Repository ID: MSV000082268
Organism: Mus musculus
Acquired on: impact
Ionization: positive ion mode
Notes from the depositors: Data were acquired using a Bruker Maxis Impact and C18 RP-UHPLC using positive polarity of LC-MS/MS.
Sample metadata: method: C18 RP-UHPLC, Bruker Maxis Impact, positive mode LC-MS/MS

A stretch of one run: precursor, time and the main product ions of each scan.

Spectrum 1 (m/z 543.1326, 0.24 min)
big peaks (> 50 %) | 365.1063
mid-size peaks (10–50 %) | 366.1074 543.1331

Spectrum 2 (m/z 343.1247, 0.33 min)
big peaks (> 50 %) | 153.0400
mid-size peaks (10–50 %) | 133.0330 136.0599 150.0582
small peaks (≤ 10 %) | 84.0824 85.0291 104.0508 110.0360 127.0410 129.1016 136.0128 152.0585 154.0299 183.1140

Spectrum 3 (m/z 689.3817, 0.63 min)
big peaks (> 50 %) | 689.3836
mid-size peaks (10–50 %) | 214.1189 234.1440 244.0914 343.1627 347.2280 476.2698
small peaks (≤ 10 %) | 129.1015 147.1114 326.1374 344.1621 357.1755 456.2495 590.3094

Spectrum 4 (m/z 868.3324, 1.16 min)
big peaks (> 50 %) | 186.0868 429.1733 558.2128 687.2566 868.3315
mid-size peaks (10–50 %) | 244.0925 300.1284 373.1350 412.1458 430.1728 502.1779 541.1887 670.2335 688.2579

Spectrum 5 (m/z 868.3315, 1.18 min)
big peaks (> 50 %) | 186.0876 429.1725 558.2165 687.2584 868.3314
mid-size peaks (10–50 %) | 244.0923 293.1115 300.1306 373.1340 412.1476 502.1780 541.1917 670.2303 688.2603

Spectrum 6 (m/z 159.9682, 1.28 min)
big peaks (> 50 %) | 144.0803
mid-size peaks (10–50 %) | 115.0557 143.0733
small peaks (≤ 10 %) | 91.0540 116.0605 117.0580 127.0539 142.0677 155.0605

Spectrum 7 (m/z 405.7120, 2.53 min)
big peaks (> 50 %) | 136.0755
mid-size peaks (10–50 %) | 91.0553 119.0480 129.1013 147.0423 147.0756 240.1358 244.1291
small peaks (≤ 10 %) | 130.0509 137.0808 227.1043 239.1511 245.1334 369.1946

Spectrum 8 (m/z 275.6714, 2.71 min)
big peaks (> 50 %) | 136.0759 239.1505
mid-size peaks (10–50 %) | 70.0666 72.0825 91.0555 112.0880 119.0504 137.0786 180.1032 185.1035 197.1290
small peaks (≤ 10 %) | 143.0825 240.1539 256.1763

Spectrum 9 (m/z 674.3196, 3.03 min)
big peaks (> 50 %) | 183.1497 200.1036 201.0875 211.1445 218.1137 339.2033 344.1282 428.2517
mid-size peaks (10–50 %) | 171.0765 219.0803 247.0750 340.2064 411.2245 429.2527

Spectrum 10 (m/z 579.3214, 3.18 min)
big peaks (> 50 %) | 136.0757 181.0979
mid-size peaks (10–50 %) | 169.1329 197.1295 275.1051 292.1302 411.2379 428.2630 541.3420
small peaks (≤ 10 %) | 137.0784 175.1177 258.0776 258.1078 354.2141

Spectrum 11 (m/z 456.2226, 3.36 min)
big peaks (> 50 %) | 129.1026 167.0826 185.0934 226.1545 407.2296
mid-size peaks (10–50 %) | 70.0669 84.0817 130.1062 136.0771 217.0424 217.1340 233.0956 293.1503 310.1775

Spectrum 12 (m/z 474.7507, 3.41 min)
big peaks (> 50 %) | 86.0986 120.0823 157.1361 244.0963
mid-size peaks (10–50 %) | 87.0569 166.0887 185.1309 216.1008 226.0863 228.1399 276.1395 299.1763 357.1854 428.2190

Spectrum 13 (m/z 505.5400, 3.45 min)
big peaks (> 50 %) | 120.0829 129.1047 199.1114 217.1376 227.1068
mid-size peaks (10–50 %) | 70.0682 84.0832 143.1197 147.1150 186.1276 234.1502 244.0974 245.1330 326.1791

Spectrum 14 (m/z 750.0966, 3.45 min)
big peaks (> 50 %) | 169.1363 185.1687 197.1325 226.1231
mid-size peaks (10–50 %) | 86.0992 200.1064 201.0917 213.1638 218.1174 310.2194 354.2195 425.2580 436.2377 524.3289

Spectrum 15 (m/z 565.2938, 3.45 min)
big peaks (> 50 %) | 86.0993 175.0924 203.0892
mid-size peaks (10–50 %) | 70.0675 104.0553 129.1042 132.1036 169.1362 171.1163 181.1000 197.1310 226.1237 233.1539 468.2562

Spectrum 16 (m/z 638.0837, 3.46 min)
big peaks (> 50 %) | 129.1051 136.0784 226.1217 468.2543
mid-size peaks (10–50 %) | 86.0988 147.1157 215.1438 243.1392 292.1714 339.2113 365.1930 391.2435 493.5646 616.3573

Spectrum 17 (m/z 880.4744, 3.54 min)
big peaks (> 50 %) | 880.4742
mid-size peaks (10–50 %) | 110.0715 155.0923 266.1235 323.1462 408.2337 436.2295
small peaks (≤ 10 %) | 175.1192 186.0877 249.0978 267.1273 299.1716 437.2299 871.9645

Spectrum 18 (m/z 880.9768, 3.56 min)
big peaks (> 50 %) | 436.2292 880.9746
mid-size peaks (10–50 %) | 110.0701 155.0925 246.0901 249.0967 266.1263 267.1233 317.1274 323.1463 408.2340 437.2331 664.3816
small peaks (≤ 10 %) | 664.8834

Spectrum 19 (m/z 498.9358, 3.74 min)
big peaks (> 50 %) | 120.0802
mid-size peaks (10–50 %) | 121.0834 129.1013 141.1012 169.0962 186.1227 199.1069 217.1322 219.1478 227.1012 245.1270 247.1426 326.1690 461.2693

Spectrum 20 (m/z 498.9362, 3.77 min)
big peaks (> 50 %) | 120.0804
mid-size peaks (10–50 %) | 129.1016 141.1016 169.0963 186.1228 199.1064 217.1324 219.1481 227.1016 245.1268 247.1426 326.1696
small peaks (≤ 10 %) | 121.0834 461.2697

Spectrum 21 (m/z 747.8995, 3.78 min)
big peaks (> 50 %) | 120.0805 219.1480 247.1426
mid-size peaks (10–50 %) | 169.0962 217.1330 220.1507 227.1010 245.1275 318.1792 326.1711 589.3129 624.8331 625.3362 747.8978

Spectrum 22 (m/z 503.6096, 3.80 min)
big peaks (> 50 %) | 120.0808
mid-size peaks (10–50 %) | 129.1018 141.1017 169.0962 186.1229 199.1079 217.1331 219.1486 227.1025 245.1280 247.1440 272.1604 326.1693 475.2896

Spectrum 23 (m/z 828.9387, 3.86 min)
big peaks (> 50 %) | 358.1965
mid-size peaks (10–50 %) | 136.0749 227.1005 283.1428 311.1377 359.1991 521.2593
small peaks (≤ 10 %) | 181.0963 199.1050 243.1331 268.1670 292.1285 390.1661 522.2602

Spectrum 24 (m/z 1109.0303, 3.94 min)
big peaks (> 50 %) | 415.2341 1109.0278
mid-size peaks (10–50 %) | 183.1492 211.1441 212.1029 316.1498 416.2361 422.2383 527.2453 845.4119 950.9577 951.4587 951.9603 952.4645

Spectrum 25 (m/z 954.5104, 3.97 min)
big peaks (> 50 %) | 954.5102
mid-size peaks (10–50 %) | 110.0718 266.1252 323.1466 408.2346 436.2292
small peaks (≤ 10 %) | 155.0920 249.0975 274.0917 299.1712 305.1349 409.2362 437.2321 945.4946

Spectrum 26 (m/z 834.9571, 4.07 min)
big peaks (> 50 %) | 136.0753 181.0973 229.1540 292.1290 421.1716 834.9582
mid-size peaks (10–50 %) | 169.1331 197.1283 258.1079 293.1313 310.2126 422.1749 624.8753 625.3805

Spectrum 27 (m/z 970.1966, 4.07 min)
big peaks (> 50 %) | 86.0969 189.1235 199.1070 203.0847 274.0937 329.1798 701.7105 702.0445 707.7156 708.0513 708.3810 797.9321 798.4336 860.4547

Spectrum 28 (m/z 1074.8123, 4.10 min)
big peaks (> 50 %) | 233.1489 708.0513 860.1227 860.4548 860.7878
mid-size peaks (10–50 %) | 173.0928 203.0846 304.1833 369.1765 698.3557 702.0464 708.3852 797.9282 798.4310

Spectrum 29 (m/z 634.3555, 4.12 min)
big peaks (> 50 %) | 136.0754
mid-size peaks (10–50 %) | 249.1593 277.1543 334.1759
small peaks (≤ 10 %) | 86.0973 137.0780 175.1189 193.0968 221.0923 250.1622 258.1080 371.1925 401.2867 529.3461

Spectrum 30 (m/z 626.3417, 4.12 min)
big peaks (> 50 %) | 623.0301
mid-size peaks (10–50 %) | 120.0809 219.1492 541.0089 624.0312
small peaks (≤ 10 %) | 217.1324 218.1463 227.0998 247.1436 326.1725 365.2179 478.9914 559.0174 622.0272

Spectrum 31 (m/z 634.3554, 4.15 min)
big peaks (> 50 %) | 136.0752
mid-size peaks (10–50 %) | 86.0967 137.0775 249.1591 277.1545 334.1751
small peaks (≤ 10 %) | 119.0482 175.1178 193.0966 221.0939 250.1617 288.2006 371.1932 529.3486

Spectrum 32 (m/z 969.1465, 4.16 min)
big peaks (> 50 %) | 358.1959
mid-size peaks (10–50 %) | 86.0969 136.0753 199.1076 203.0850 227.1026 243.1331 324.1563 359.1998 521.2610 702.0493 702.3798 708.0518 798.4339

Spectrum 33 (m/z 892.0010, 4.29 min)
big peaks (> 50 %) | 136.0753 292.1288 421.1722 892.0009
mid-size peaks (10–50 %) | 169.1328 181.0971 197.1282 211.1431 275.1024 342.2388 422.1740 681.4182 681.9188 730.3767

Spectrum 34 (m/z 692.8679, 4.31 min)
big peaks (> 50 %) | 120.0809 267.1489 295.1433
mid-size peaks (10–50 %) | 217.1332 227.1020 245.1276 268.1526 296.1470 326.1706 351.2027 394.2122 471.2251 676.3652 677.3684

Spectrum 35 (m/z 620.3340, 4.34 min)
big peaks (> 50 %) | 540.0050
mid-size peaks (10–50 %) | 393.9702 413.9749 415.9715 455.9864 475.9925 477.9884 541.0070 558.0150
small peaks (≤ 10 %) | 289.9403 331.9532 351.9577 373.9628 457.9812

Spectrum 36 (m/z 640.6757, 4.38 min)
big peaks (> 50 %) | 136.0755
mid-size peaks (10–50 %) | 137.0774 181.0973 275.1022 292.1289
small peaks (≤ 10 %) | 70.0667 86.0982 147.0434 169.1329 197.1281 231.1691 258.1112 293.1308 484.2401

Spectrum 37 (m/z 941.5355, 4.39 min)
big peaks (> 50 %) | 136.0754 292.1286 421.1715 941.5347
mid-size peaks (10–50 %) | 169.1330 181.0970 197.1282 211.1444 231.1704 293.1318 441.3063 730.3763 730.9534 731.4535

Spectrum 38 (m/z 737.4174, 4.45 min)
big peaks (> 50 %) | 183.1487 211.1452 342.2378
mid-size peaks (10–50 %) | 136.0750 189.0874 197.1290 217.0817 245.1847 296.1976 316.1522 343.2430 566.8031 615.3297 672.3181

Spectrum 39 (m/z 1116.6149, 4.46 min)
big peaks (> 50 %) | 828.4635 828.9645 887.9646
mid-size peaks (10–50 %) | 235.1447 263.1387 537.3051 583.3238 638.3488 829.4639 888.4650 896.5114 896.8445 897.1772 1032.6061

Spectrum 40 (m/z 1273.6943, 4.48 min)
big peaks (> 50 %) | 828.4616 828.9652
mid-size peaks (10–50 %) | 296.1969 537.3026 638.3508 829.4631 829.9639 896.5073 896.8441 897.1745 1025.5905 1026.0889 1032.6067 1073.5959

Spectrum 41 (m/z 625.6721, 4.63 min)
big peaks (> 50 %) | 622.0275 623.0306
mid-size peaks (10–50 %) | 540.0052 624.0320
small peaks (≤ 10 %) | 393.9701 413.9763 415.9717 455.9866 475.9926 477.9901 541.0092 558.0154 559.0198

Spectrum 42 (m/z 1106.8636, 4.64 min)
big peaks (> 50 %) | 340.1614 828.4609 828.9609 896.5087 896.8445 1032.6049
mid-size peaks (10–50 %) | 226.1179 453.2440 537.3020 638.3487 829.4614 867.9631 868.4643 897.1762

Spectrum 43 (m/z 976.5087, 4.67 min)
big peaks (> 50 %) | 136.0764 217.1330 235.1430 245.1273 340.1618
mid-size peaks (10–50 %) | 226.1179 227.1042 263.1373 453.2460 475.2199 578.3007 700.3563 709.6951 710.0323

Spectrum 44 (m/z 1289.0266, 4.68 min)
big peaks (> 50 %) | 475.2219 583.3234
mid-size peaks (10–50 %) | 227.1020 326.1703 455.2646 476.2243 584.3246 638.3514 887.9669 1032.6094 1057.5387 1058.5416
small peaks (≤ 10 %) | 603.2806 888.4667

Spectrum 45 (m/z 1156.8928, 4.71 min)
big peaks (> 50 %) | 300.1915 340.1610 453.2448 828.4647 828.9638 896.5107 896.8438 897.1759 1032.6023
mid-size peaks (10–50 %) | 201.1234 463.2556 583.3244 638.3467 968.5209

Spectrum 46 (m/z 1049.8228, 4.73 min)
big peaks (> 50 %) | 340.1617 714.8790 715.3807 1032.6089
mid-size peaks (10–50 %) | 226.1184 296.1971 341.1626 453.2443 583.3237 638.3475 715.8826 868.4750 933.5329 1033.6086

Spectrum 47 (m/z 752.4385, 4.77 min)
big peaks (> 50 %) | 231.1701 233.1649 261.1590
mid-size peaks (10–50 %) | 86.0971 120.0814 136.0743 183.1485 249.1602 258.1053 262.1639 292.1303 374.2455 405.2169 421.1758

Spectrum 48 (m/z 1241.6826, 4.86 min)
big peaks (> 50 %) | 441.3072 635.8540 636.3542 649.3220 730.9518 734.3721 807.9094 808.4073 864.4505 864.9503 1131.0747 1131.5665 1132.0759 1151.6923

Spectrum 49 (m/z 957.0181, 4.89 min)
big peaks (> 50 %) | 227.1022 340.1614 475.2231 583.3254
mid-size peaks (10–50 %) | 226.1160 249.1244 263.1402 326.1704 342.1802 365.2177 455.2630 584.3242 638.3488 933.5329

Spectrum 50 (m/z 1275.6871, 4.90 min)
big peaks (> 50 %) | 475.2218 583.3240
mid-size peaks (10–50 %) | 227.1023 326.1707 340.1636 342.1812 455.2652 476.2254 584.3268 638.3500 1032.6113 1033.6067 1057.5358 1058.5405

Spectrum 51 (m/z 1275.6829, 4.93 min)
big peaks (> 50 %) | 475.2209 583.3224
mid-size peaks (10–50 %) | 227.1018 326.1719 340.1630 455.2642 476.2239 584.3271 638.3502 868.4659 1032.6105 1033.6075 1057.5380 1058.5376

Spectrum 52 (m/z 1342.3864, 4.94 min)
big peaks (> 50 %) | 475.2220 583.3237
mid-size peaks (10–50 %) | 227.1026 300.1899 326.1713 455.2665 476.2250 584.3287 638.3499 1032.6072 1033.6135 1057.5370 1058.5406 1059.5443

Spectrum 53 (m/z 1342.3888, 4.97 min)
big peaks (> 50 %) | 475.2232 583.3225
mid-size peaks (10–50 %) | 227.1007 300.1895 326.1707 455.2634 476.2252 584.3270 603.2820 638.3492 1032.6083 1033.6085 1057.5348 1058.5403

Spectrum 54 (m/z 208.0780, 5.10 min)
big peaks (> 50 %) | 165.0235 208.0781
mid-size peaks (10–50 %) | 178.0325 192.0482
small peaks (≤ 10 %) | 136.0181 137.0280 166.0285 176.0530 179.0367 193.0516

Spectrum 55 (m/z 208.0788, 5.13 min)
big peaks (> 50 %) | 165.0241 208.0788
mid-size peaks (10–50 %) | 178.0312 192.0462 193.0554
small peaks (≤ 10 %) | 137.0278 152.0171 165.9949 166.0298 179.0353

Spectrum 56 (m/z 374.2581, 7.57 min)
big peaks (> 50 %) | 131.0009 149.0119 319.1935 337.2044
mid-size peaks (10–50 %) | 112.0274 167.0227 197.1193 223.0485 263.2355 338.2092
small peaks (≤ 10 %) | 81.0709 95.0849 109.1009 320.1982

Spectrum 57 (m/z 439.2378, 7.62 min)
big peaks (> 50 %) | 337.2051
mid-size peaks (10–50 %) | 319.1934 320.1968 338.2092 355.2149
small peaks (≤ 10 %) | 339.2081 356.2049 360.2159

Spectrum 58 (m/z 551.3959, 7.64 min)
big peaks (> 50 %) | 337.2054 374.2582 374.7605
mid-size peaks (10–50 %) | 131.0023 149.0126 197.1196 206.1242 243.1438 263.2376 319.1962 338.2083 375.2611
small peaks (≤ 10 %) | 337.2758 355.2161

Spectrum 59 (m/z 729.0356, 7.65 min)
big peaks (> 50 %) | 374.2579 377.2664
mid-size peaks (10–50 %) | 374.7599 378.2703
small peaks (≤ 10 %) | 197.1200 206.1246 243.1430 337.2051 375.2607

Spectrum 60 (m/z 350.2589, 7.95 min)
big peaks (> 50 %) | 131.0025 313.2059 331.2178
mid-size peaks (10–50 %) | 112.0307 112.9916 149.0133 167.0213 223.0487 231.1428 295.1943 296.2002 314.2108 332.2190
small peaks (≤ 10 %) | 313.2796

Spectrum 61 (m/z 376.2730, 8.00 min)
big peaks (> 50 %) | 112.0287 339.2216
mid-size peaks (10–50 %) | 121.0337 121.1023 131.0016 149.0128 223.0478 244.1510 321.2089 340.2256 357.2336
small peaks (≤ 10 %) | 109.1009 167.0228 265.2527
